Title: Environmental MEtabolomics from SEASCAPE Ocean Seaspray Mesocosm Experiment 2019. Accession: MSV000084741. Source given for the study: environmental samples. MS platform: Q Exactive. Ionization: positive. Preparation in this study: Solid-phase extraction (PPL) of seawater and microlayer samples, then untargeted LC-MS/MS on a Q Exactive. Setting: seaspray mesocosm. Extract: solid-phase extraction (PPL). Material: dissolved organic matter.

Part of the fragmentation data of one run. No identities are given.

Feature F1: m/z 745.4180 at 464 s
              peak_mz    relative abundance
-------------------------------------------
             745.4176                   999
             122.0700                    12

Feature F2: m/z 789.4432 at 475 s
              peak_mz    relative abundance
-------------------------------------------
             789.4431                   999
             122.0697                    15

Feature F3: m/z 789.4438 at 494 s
              peak_mz    relative abundance
-------------------------------------------
             789.4434                   999

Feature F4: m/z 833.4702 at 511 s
              peak_mz    relative abundance
-------------------------------------------
             833.4692                   999

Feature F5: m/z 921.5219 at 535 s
              peak_mz    relative abundance
-------------------------------------------
             921.5216                   999

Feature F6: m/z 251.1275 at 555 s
              peak_mz    relative abundance
-------------------------------------------
             251.1245                   999
             209.1163                   174
             191.1065                   107
             191.1428                    77
             233.1143                    77
             135.0803                    76
             193.0490                    76
             125.0229                    66
             167.0701                    62
             149.0958                    62
             205.1202                    58
             193.0859                    55
             193.0138                    55
             233.1522                    52
             177.0895                    48
             107.0849                    46
             223.0735                    43
             145.1008                    43
             177.1268                    42
             131.0851                    41
             195.1165                    39
             236.1183                    39
             173.0956                    38
             219.1012                    37
             137.0957                    37
             195.1010                    36

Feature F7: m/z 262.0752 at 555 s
              peak_mz    relative abundance
-------------------------------------------
             262.0756                   999
             234.0807                   589
             235.0836                    56

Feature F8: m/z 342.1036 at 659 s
              peak_mz    relative abundance
-------------------------------------------
             324.0928                   999
             285.0091                   301
             342.0992                   235
             303.0197                   146
             268.9778                   125
             308.0613                   111
             284.0253                    70
             282.0454                    68
             314.0928                    59
             286.9878                    45

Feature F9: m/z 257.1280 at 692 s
              peak_mz    relative abundance
-------------------------------------------
             229.1332                   999
             257.1295                   803
             242.1047                   475
             228.0886                   342
             229.0985                   336
             212.1067                   224
             201.1387                    96
             200.0938                    82
             184.1118                    69
             214.1076                    62
             240.1020                    53
             197.0828                    47
             213.0654                    46
             227.0812                    42
             239.1169                    40
             241.0971                    40

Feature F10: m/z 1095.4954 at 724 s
              peak_mz    relative abundance
-------------------------------------------
             583.3583                   999
             565.3481                   117
             584.3619                   101
             205.0968                    52
             249.0870                    40

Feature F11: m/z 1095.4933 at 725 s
              peak_mz    relative abundance
-------------------------------------------
             583.3577                   999
             584.3609                   394
             565.3461                   120
             205.0968                    64
             566.3531                    59
             133.0496                    56
             547.3376                    47
             353.1346                    44
             127.0384                    41

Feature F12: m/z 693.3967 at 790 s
              peak_mz    relative abundance
-------------------------------------------
             141.1019                   999
             693.3977                   779
             290.2470                   207
             543.4260                   170
             236.0677                   155
             272.2368                   130
             599.4119                    68
              95.0844                    54
             255.2088                    53

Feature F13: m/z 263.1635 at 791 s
              peak_mz    relative abundance
-------------------------------------------
             218.1167                   999
             246.1119                   558
             190.1213                   396
             235.9559                   301
             204.0649                   260
             204.1001                   255
             120.0803                   208
             263.1600                   197
             246.1507                   157
             202.1217                   131
             228.1001                   118
             221.0673                   114
             190.0854                   113
             176.0689                   113
             208.1039                   108
             174.1476                    97
             249.0882                    83

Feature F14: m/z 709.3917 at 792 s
              peak_mz    relative abundance
-------------------------------------------
             141.1020                   999
             709.3920                   397
             236.0681                   118
             306.2423                   114
             559.4215                    98
             142.1055                    62
             289.2154                    50
             615.4111                    43

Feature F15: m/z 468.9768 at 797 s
              peak_mz    relative abundance
-------------------------------------------
             468.9768                   999
             174.0671                   428
             169.0128                   195
             175.0750                   128
             186.0154                    78
             326.9504                    57
             300.9721                    42
             324.0632                    29
             437.1643                    25
             342.0708                    23
             327.0480                    19

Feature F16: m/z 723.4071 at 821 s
              peak_mz    relative abundance
-------------------------------------------
             141.1020                   999
             723.4093                   450
             320.2574                   158
             250.0834                    90
             236.0680                    87
             573.4378                    83
             303.2309                    63
             572.4536                    60
             306.2419                    49
             116.0698                    45
             142.1049                    41

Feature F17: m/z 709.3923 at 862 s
              peak_mz    relative abundance
-------------------------------------------
             141.1020                   999
             709.3922                   483
             559.4199                   198
             306.2420                   120
             236.0676                   108
             560.4247                    67
             289.2155                    64
             142.1053                    59

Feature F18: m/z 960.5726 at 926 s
              peak_mz    relative abundance
-------------------------------------------
             960.5735                   999
             449.2737                   258
             562.3575                   213
             506.2929                   213
             633.3943                   140
             605.3629                   135
             393.2080                    89
             563.3587                    67
             704.4222                    58
             450.2753                    57
             350.2020                    55
             572.3361                    54
             718.4375                    54
             606.3616                    54
             634.3921                    40
             775.4645                    36
             534.2904                    35

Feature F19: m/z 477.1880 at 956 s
              peak_mz    relative abundance
-------------------------------------------
             361.1041                   999
             477.1874                   968
             268.1537                   109
             128.0704                    56
             119.0853                    50
             139.0744                    45
             210.1124                    43

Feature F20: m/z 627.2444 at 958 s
              peak_mz    relative abundance
-------------------------------------------
             550.2202                   999
             554.2158                   786
             627.2426                   427
             567.2202                   323
             495.2438                   194
             549.2144                   143
             526.2186                   125
             505.2199                   101
             496.2498                    77
             533.2211                    62
             609.2372                    54
              89.0185                    54
             569.4016                    54
             540.2348                    54
             523.2288                    53
             535.9622                    53
             149.0952                    50
             133.1006                    49
             113.0963                    49
             173.1326                    49
             423.6606                    48
             502.4272                    48
             298.2159                    45
             196.8207                    44
             476.5027                    44
             426.1417                    42
             469.4048                    42
             476.4272                    41

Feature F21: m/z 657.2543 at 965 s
              peak_mz    relative abundance
-------------------------------------------
             525.2094                   999
             539.2275                   817
             511.2324                   611
             570.2461                   359
             526.2102                   272
             540.2308                   261
             597.2329                   237
             512.2361                   229
             535.2331                   132
             536.2383                   131
             495.2385                   114
             553.2425                   106
             571.2501                   104
             537.2094                    86
             598.2363                    71
             558.2437                    62
             467.2437                    58
             510.2215                    56
             585.2694                    51
             554.2446                    46

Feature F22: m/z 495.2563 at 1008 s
              peak_mz    relative abundance
-------------------------------------------
             495.2547                   999
             183.0622                   366
             257.0992                   208
             151.0360                   115
             385.1461                    88
             259.1146                    85
             153.0517                    72
             127.0356                    47
             133.1002                    27
             157.0830                    22
             165.0894                    17
             116.8582                    16
             133.9328                    16
             137.8210                    16
             187.1104                    16
             151.1106                    16
             333.1646                    15
             354.8312                    15
              66.0628                    15

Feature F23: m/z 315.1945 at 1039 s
              peak_mz    relative abundance
-------------------------------------------
             297.1849                   999
             269.1900                   935
             209.1324                   606
             133.1009                   555
             227.1432                   497
             199.1116                   462
             251.1793                   458
             213.1269                   413
             255.1366                   369
             185.1326                   367
             143.0854                   364
             279.1742                   360
             195.1159                   356
             255.1743                   348
             157.1014                   345
             283.1700                   341
             197.1327                   339
             211.1479                   328
             183.1165                   327
             201.1269                   324
             159.1170                   319
             145.1006                   301
             185.0959                   298
             241.1590                   297
             187.1123                   287
             199.1488                   281
             171.1169                   272
             169.1013                   271

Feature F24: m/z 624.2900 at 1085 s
              peak_mz    relative abundance
-------------------------------------------
             526.3110                   999
             508.3005                   339
             156.1017                   242
             525.3160                   198
             434.2637                   113
             452.2718                    94
             490.2906                    78
             624.2872                    58
             507.3066                    56
             527.3134                    43

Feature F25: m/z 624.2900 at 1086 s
              peak_mz    relative abundance
-------------------------------------------
             526.3107                   999
             508.3005                   341
             156.1016                   228
             452.2722                    98
             434.2631                    92
             490.2894                    84
             525.3163                    56
             624.2894                    53
             110.0960                    41

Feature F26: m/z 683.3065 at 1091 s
              peak_mz    relative abundance
-------------------------------------------
             683.3051                   999
             186.2212                   207
             624.2963                    81
             610.2781                    67
             625.2930                    35

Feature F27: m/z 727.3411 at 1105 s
              peak_mz    relative abundance
-------------------------------------------
             727.3408                   999
             611.3008                   361
             353.1554                   284
             481.2391                   184
             567.2821                    95
             295.1130                    81
             683.3505                    75
             593.2902                    53
             575.2834                    48
             119.0844                    33
              70.9199                    33

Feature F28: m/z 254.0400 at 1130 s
              peak_mz    relative abundance
-------------------------------------------
             173.1195                   999
             158.0961                   265
             174.1229                    65
             131.0726                    49

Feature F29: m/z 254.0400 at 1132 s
              peak_mz    relative abundance
-------------------------------------------
             173.1198                   999
             254.0361                   671
             158.0964                   228
             174.1232                    47
             131.0729                    42

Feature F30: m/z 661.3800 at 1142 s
              peak_mz    relative abundance
-------------------------------------------
             157.1006                   999
             119.0851                   974
             173.1320                   921
             165.0907                   881
             171.1168                   800
             121.1006                   762
             109.1008                   729
             133.1008                   695
             145.1006                   682
             151.0748                   666
             185.1319                   645
             273.1630                   587
             183.1162                   574
             197.1323                   569
             143.0854                   558
             221.1526                   558
             209.1319                   501
             195.1167                   491
             131.0857                   473
             159.1174                   473
             221.1315                   469
             329.2254                   464
             203.1422                   451
             147.0797                   435
             107.0850                   425
             211.1470                   418
             263.1780                   412
             169.1004                   402

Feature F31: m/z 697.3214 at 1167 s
              peak_mz    relative abundance
-------------------------------------------
             697.3213                   999
             624.2952                   103
             638.3046                    45
             639.3091                    31
             625.2951                    26
             623.2828                    26
             551.2679                    25
             677.9857                    14
              83.9776                    14
             426.8860                    14
             197.9370                    14
             265.9280                    14
             431.1641                    13
             175.9975                    13
              94.9858                    13
             248.0466                    13
             427.9177                    12
             148.0376                    12
              75.9385                    12
             541.1658                    12
             159.0169                    12
             260.8956                    12
              82.9286                    12
             131.1645                    12

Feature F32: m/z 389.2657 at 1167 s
              peak_mz    relative abundance
-------------------------------------------
             389.2681                   999
             383.9988                    31
             263.0872                    24
             157.1009                    22
             133.1010                    19
              95.0850                    18
             121.1003                    17
             143.0841                    17
             133.0644                    16
             107.0852                    16
             119.0850                    16
             109.1002                    15
             171.1160                    15
             195.1159                    15
             105.0690                    15
             135.0796                    14
             199.1115                    14
              91.0534                    14
             351.0714                    13
             169.1000                    11
             385.0020                    11
             231.1893                    10
             197.1321                    10
              93.0693                    10
             309.8364                    10
             331.1678                    10
             301.1901                    10
             321.3362                     9

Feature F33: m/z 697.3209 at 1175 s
              peak_mz    relative abundance
-------------------------------------------
             697.3196                   999
             624.2956                   105
             206.4771                    48

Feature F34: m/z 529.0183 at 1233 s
              peak_mz    relative abundance
-------------------------------------------
             166.0774                   999
             170.9622                   754
             168.9641                   657
             244.9956                   527
             246.9936                   452
             283.1324                   267
             165.0691                   226
             333.1671                   196
             311.1064                   176
             367.1648                   164
             222.1020                   135
              91.0534                   133
             307.1452                   128
             393.0281                   115
             265.1208                   105
             204.0916                   104
             391.0305                    90
             149.0949                    87
             373.1285                    83
             399.1056                    73
             133.0999                    69
             294.1046                    61
             310.0964                    58
             219.1156                    52
             304.7038                    50
             219.1344                    47
             413.1235                    42
             467.8732                    42

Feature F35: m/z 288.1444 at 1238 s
              peak_mz    relative abundance
-------------------------------------------
             288.1443                   999
             175.0420                   347
             193.0533                   234
             189.0578                   211
             191.0362                   204
             209.0460                   196
             263.9975                   164
             173.0254                   153
             187.0411                   152
             273.1246                   140
             265.0039                    66

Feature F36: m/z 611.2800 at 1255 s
              peak_mz    relative abundance
-------------------------------------------
             533.2440                   999
             561.2391                   647
             552.2620                   434
             593.2655                   424
             517.2482                   395
             487.2413                   356
             611.2713                   337
             551.2564                   291
             505.2532                   168
             579.2495                   134
             523.2692                   123
             478.2230                   118
             461.2209                   114
             515.2342                   112
             550.2496                   102
             531.2377                   101
             479.2313                    99
             501.2162                    96
             532.2424                    96
             486.2359                    83
             543.2296                    77
             488.2078                    75
             477.2176                    74
             516.2449                    71
             506.2218                    65
             519.2236                    59
             485.2325                    52
             496.2679                    50

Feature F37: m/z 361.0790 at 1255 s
              peak_mz    relative abundance
-------------------------------------------
             361.0787                   999
             346.0559                    34
             291.1221                    24
             249.1275                    16
             273.1110                    15
             221.1316                    13
             236.1546                    11
             343.0671                    11
             269.2243                     9
             116.0521                     8
             328.0445                     7
             264.1483                     6
             253.1218                     6

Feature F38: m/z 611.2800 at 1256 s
              peak_mz    relative abundance
-------------------------------------------
             533.2442                   999
             561.2383                   614
             593.2651                   386
             517.2503                   374
             552.2616                   336
             487.2407                   273
             551.2575                   227
             579.2552                   201
             505.2467                   151
             532.2395                   129
             523.2567                   116
             501.2151                   111
             515.2351                   108
             531.2343                    97
             478.2227                    94
             461.2228                    94
             506.2253                    91
             543.2264                    88
             488.2100                    87
             486.2293                    74
             477.2150                    71
             474.2373                    66
             496.2700                    64
             520.2369                    63
             490.2235                    58
             325.0996                    49
             550.2457                    48
              67.8920                    43

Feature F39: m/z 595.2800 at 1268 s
              peak_mz    relative abundance
-------------------------------------------
             595.2802                   999
             535.2593                   914
             534.2559                   211
             462.2314                   108
             463.2390                    80
             536.2622                    80
             461.2265                    70
             507.2238                    66
             533.2523                    60

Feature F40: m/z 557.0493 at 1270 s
              peak_mz    relative abundance
-------------------------------------------
             196.9956                   999
             198.9935                   987
             194.1086                   965
             273.0267                   430
             275.0246                   418
             283.1322                   335
             179.0851                   317
             193.1008                   274
             339.1373                   256
             165.0695                   203
             395.1995                   167
             338.1293                   145
             222.1033                   142
              91.0538                   127
             219.1164                   107
             265.1220                    95
             237.1271                    78
             118.0774                    70
             421.0617                    68
             419.0625                    57
             335.1788                    55
             149.0957                    46
             247.1115                    44
             117.0695                    43
             251.1426                    42
             322.1333                    41
             350.2014                    41
             340.1444                    40

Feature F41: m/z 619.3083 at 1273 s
              peak_mz    relative abundance
-------------------------------------------
             619.3081                   999
             499.3594                   304
             500.3618                    69
             539.3526                    35
             239.0836                    20
             265.1003                    17
             515.3543                    14

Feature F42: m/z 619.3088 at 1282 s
              peak_mz    relative abundance
-------------------------------------------
             619.3086                   999
             499.3597                   343
             500.3637                    50
             539.3543                    43
             265.1014                    21
             239.0848                    16

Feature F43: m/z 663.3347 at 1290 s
              peak_mz    relative abundance
-------------------------------------------
             663.3335                   999
             543.3856                   315
             544.3831                    52
             486.2576                    17
             296.3591                    17
             127.1176                    16
             231.0503                    15
             304.6972                    15
             439.2081                    15
             142.9376                    15
             121.1279                    14
             627.4161                    14
              83.1090                    14
             306.2589                    14
             112.1000                    14
             306.2263                    14
             296.3281                    13
             252.0776                    13
             140.9261                    13
              87.9729                    13
             121.0998                    13

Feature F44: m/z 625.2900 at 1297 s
              peak_mz    relative abundance
-------------------------------------------
             547.2599                   999
             575.2550                   331
             546.2576                   125
             545.2558                    89
             607.2790                    88
             537.2755                    86
             487.2418                    58
             505.2508                    55
             566.2844                    54
             461.2242                    53
             625.2891                    41

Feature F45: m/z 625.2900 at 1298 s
              peak_mz    relative abundance
-------------------------------------------
             547.2595                   999
             575.2548                   291
             546.2580                   122
             607.2817                    94
             545.2549                    78
             487.2415                    64
             566.2786                    58
             537.2752                    53
             461.2195                    49
             505.2513                    46
             515.2321                    45
             625.2894                    41

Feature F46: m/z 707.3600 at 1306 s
              peak_mz    relative abundance
-------------------------------------------
             707.3586                   999
             587.4116                   312
             328.0809                    66
             327.0783                    50
             239.0866                    33
             393.7189                    32
             418.2496                    32
             588.4103                    31
             375.4550                    31
             583.8421                    30
              60.0419                    29
             259.7570                    29
             280.9702                    26

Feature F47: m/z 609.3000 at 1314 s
              peak_mz    relative abundance
-------------------------------------------
             549.2753                   999
             609.2962                   686
             548.2729                   207
             462.2327                   111
             463.2389                    85
             461.2279                    73
             547.2698                    50

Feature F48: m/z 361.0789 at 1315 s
              peak_mz    relative abundance
-------------------------------------------
             361.0782                   999
             346.0563                    32
             116.0527                    31
             343.0685                    14
             236.1559                    11
             249.1251                     8
             164.9016                     8
              96.9143                     7
             315.0753                     7
              88.0206                     7
             107.1155                     7
             157.0019                     7
             139.8348                     7
             289.1988                     7
             236.9869                     7
             209.2430                     7
             146.8967                     6
             101.0263                     6
              92.1216                     6
              55.9536                     6
              61.9578                     6

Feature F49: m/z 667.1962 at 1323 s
              peak_mz    relative abundance
-------------------------------------------
             494.1516                   999
             521.1345                   872
             608.1824                   542
             520.1299                   414
             522.1369                   155
             492.1009                    62
             580.1895                    59
             493.1024                    50
             593.1555                    45

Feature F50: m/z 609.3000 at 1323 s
              peak_mz    relative abundance
-------------------------------------------
             549.2759                   999
             495.1549                   875
             493.1028                   162
             548.2732                   153
             494.1499                   137
             522.1356                   120
             507.1172                   102
             462.2299                    97
             463.2401                    84
             459.2167                    80
             533.2545                    64
             269.0085                    45
             236.0487                    41

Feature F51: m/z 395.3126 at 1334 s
              peak_mz    relative abundance
-------------------------------------------
             395.3123                   999
             383.9987                    71
             385.0033                    33
             239.2626                    30
              90.1105                    23
             157.9979                    22
              55.0541                    20
             264.9681                    20
             237.7634                    20
             136.0515                    20
             189.9651                    19
              60.0405                    19
              68.8862                    18
              56.9527                    18
